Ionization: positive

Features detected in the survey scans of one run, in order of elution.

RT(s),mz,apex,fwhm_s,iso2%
956,435.357,8.3e1,10,-
956,704.666,6.1e1,4,-
956,716.531,5.1e1,3,-
956,380.205,3.3e1,4,-
956,572.420,1.1e2,3,-
956,626.540,9.8e1,4,-
956,545.467,9.7e1,19,-
956,773.493,8.7e1,6,-
956,411.351,8.4e1,7,-
956,678.647,8.1e1,5,-
956,463.379,8.0e1,3,-
956,451.376,7.9e1,8,-
956,469.436,7.6e1,3,-
956,443.321,7.2e1,15,-
956,439.385,6.9e1,6,-
956,659.502,6.2e1,4,-
956,486.487,5.0e1,3,-
956,286.901,3.4e1,4,-
957,630.564,1.4e2,8,-
957,596.589,1.4e2,10,-
957,648.613,1.4e2,36,-
957,589.528,1.4e2,33,-
957,511.484,1.3e2,9,-
957,644.586,1.2e2,53,-
957,453.396,1.1e2,6,-
957,476.404,9.7e1,21,-
957,543.440,8.8e1,7,-
957,448.374,8.7e1,5,-
957,501.399,7.5e1,15,-
957,513.396,6.7e1,3,-
957,365.280,5.4e1,18,-
957,809.542,4.5e1,5,-
957,420.342,3.8e1,7,-
957,507.450,1.4e2,23,-
957,642.572,1.2e2,2,-
957,533.470,1.1e2,7,-
957,473.351,8.7e1,13,-
957,515.412,7.4e1,9,-
957,513.506,7.0e1,4,-
957,528.529,6.9e1,13,-
957,284.909,6.5e1,5,-
957,514.415,6.1e1,9,-
957,427.371,5.9e1,5,-
957,611.613,5.1e1,4,-
957,813.488,4.8e1,6,-
957,677.664,4.5e1,5,-
957,428.403,4.2e1,6,-
957,368.309,3.9e1,6,-
957,725.598,3.6e1,5,-
957,678.228,3.6e1,3,-
958,611.457,9.6e1,6,-
958,467.416,9.3e1,4,-
958,808.525,6.7e1,5,-
958,291.247,6.6e1,46,-
958,575.389,4.0e1,4,-
958,395.330,3.4e1,8,-
958,521.462,1.4e2,12,-
958,441.356,1.2e2,7,-
958,674.619,9.7e1,10,-
958,655.550,6.0e1,8,-
958,458.341,4.4e1,5,-
959,702.523,1.4e2,11,-
959,459.335,7.7e1,3,-
959,500.499,6.7e1,8,-
959,813.475,6.3e1,4,-
959,365.273,5.4e1,4,-
959,659.606,5.1e1,8,-
959,710.606,4.8e1,7,-
959,687.631,4.4e1,6,-
959,718.684,4.1e1,5,-
959,525.385,4.0e1,10,-
959,412.372,4.0e1,3,-
959,553.536,1.4e2,5,-
959,623.265,1.3e2,6,-
959,598.504,1.3e2,6,-
959,610.594,1.2e2,9,-
959,584.477,1.1e2,6,-
959,664.649,9.2e1,4,-
959,461.365,8.4e1,12,-
959,463.386,7.0e1,3,-
959,469.443,6.5e1,4,-
959,622.260,6.3e1,2,-
959,486.383,6.2e1,7,-
959,429.308,6.1e1,5,-
959,697.575,4.8e1,6,-
959,444.339,4.7e1,15,-
959,378.310,3.9e1,3,-
960,658.492,1.3e2,10,-
960,465.394,1.1e2,19,-
960,660.617,1.1e2,38,-
960,491.419,8.9e1,5,-
960,182.962,8.3e1,22,-
960,186.981,7.4e1,8,-
960,514.407,6.4e1,3,-
960,409.345,6.1e1,19,-
960,641.534,6.1e1,3,-
960,402.281,4.9e1,5,-
960,375.263,4.2e1,7,-
960,596.580,1.3e2,9,-
960,437.358,9.3e1,5,-
960,746.542,6.9e1,4,-
960,638.532,5.0e1,5,-
960,486.495,3.9e1,4,-
961,603.538,1.3e2,13,-
961,490.412,1.2e2,4,-
961,425.368,8.4e1,8,-
961,408.344,6.7e1,8,-
961,583.468,6.1e1,5,-
961,569.457,5.4e1,3,-
961,469.341,4.4e1,6,-
961,322.291,3.6e1,11,-
961,245.878,3.3e1,10,-
961,195.124,3.3e1,5,-
961,652.616,1.1e2,4,-
961,495.446,1.1e2,4,-
961,688.633,9.6e1,3,-
961,470.454,9.2e1,7,-
961,513.407,9.0e1,4,-
961,542.552,6.8e1,8,-
961,692.677,6.1e1,11,-
961,427.377,6.0e1,9,-
961,622.267,5.5e1,3,-
961,432.339,3.9e1,3,-
961,686.177,3.7e1,4,-
962,573.476,1.3e2,5,-
962,533.463,1.3e2,23,-
962,505.433,1.2e2,46,-
962,516.432,1.1e2,10,-
962,626.535,1.0e2,10,-
962,629.545,9.8e1,8,-
962,477.400,9.5e1,15,-
962,635.605,8.8e1,15,-
962,613.519,8.4e1,3,-
962,462.393,7.9e1,9,-
962,511.391,6.1e1,3,-
962,460.360,5.8e1,5,-
963,672.604,1.0e2,3,-
963,423.350,9.5e1,7,-
963,439.385,7.1e1,4,-
963,699.588,6.0e1,4,-
963,681.413,5.8e1,5,-
963,659.606,5.3e1,3,-
963,313.236,4.9e1,4,-
963,595.570,1.1e2,9,-
963,690.656,8.2e1,8,-
963,513.507,7.5e1,4,-
963,616.448,7.1e1,6,-
963,474.381,7.1e1,13,-
963,554.424,5.9e1,5,-
963,533.353,5.5e1,4,-
963,407.330,5.1e1,12,-
963,486.488,4.5e1,9,-
963,610.164,4.3e1,9,-
963,728.540,4.1e1,4,-
963,458.452,3.3e1,6,-
964,601.505,1.2e2,4,-
964,676.644,9.2e1,8,-
964,663.618,7.8e1,5,-
964,812.474,6.8e1,5,-
964,596.491,6.2e1,5,-
964,490.418,1.2e2,11,-
964,658.482,1.1e2,6,-
964,426.385,9.8e1,14,-
964,459.340,9.4e1,11,-
964,617.552,9.4e1,12,-
964,585.486,8.9e1,4,-
964,476.397,8.6e1,4,-
964,633.592,8.3e1,5,-
964,789.490,8.1e1,5,-
964,688.649,7.9e1,8,-
964,542.542,7.4e1,18,-
964,705.673,3.6e1,4,-
965,605.558,1.4e2,37,-
965,806.513,1.3e2,5,-
965,559.469,9.6e1,4,-
965,670.573,9.2e1,7,-
965,627.461,8.7e1,3,-
965,540.424,8.3e1,17,-
965,380.319,7.9e1,15,-
965,421.335,7.1e1,13,-
965,651.628,6.5e1,11,-
965,393.313,5.4e1,17,-
965,710.615,5.3e1,4,-
965,353.278,4.7e1,4,-
965,195.123,3.5e1,11,-
965,621.578,1.1e2,4,-
965,599.506,9.7e1,5,-
965,451.382,8.9e1,10,-
965,354.283,5.2e1,7,-
965,716.526,5.1e1,7,-
966,646.600,1.2e2,34,-
966,441.352,1.2e2,9,-
966,465.397,1.1e2,7,-
966,467.410,1.1e2,5,-
966,543.428,9.5e1,10,-
966,489.400,9.4e1,9,-
966,664.642,9.1e1,8,-
966,435.351,8.3e1,4,-
966,436.374,8.2e1,3,-
966,746.547,8.0e1,8,-
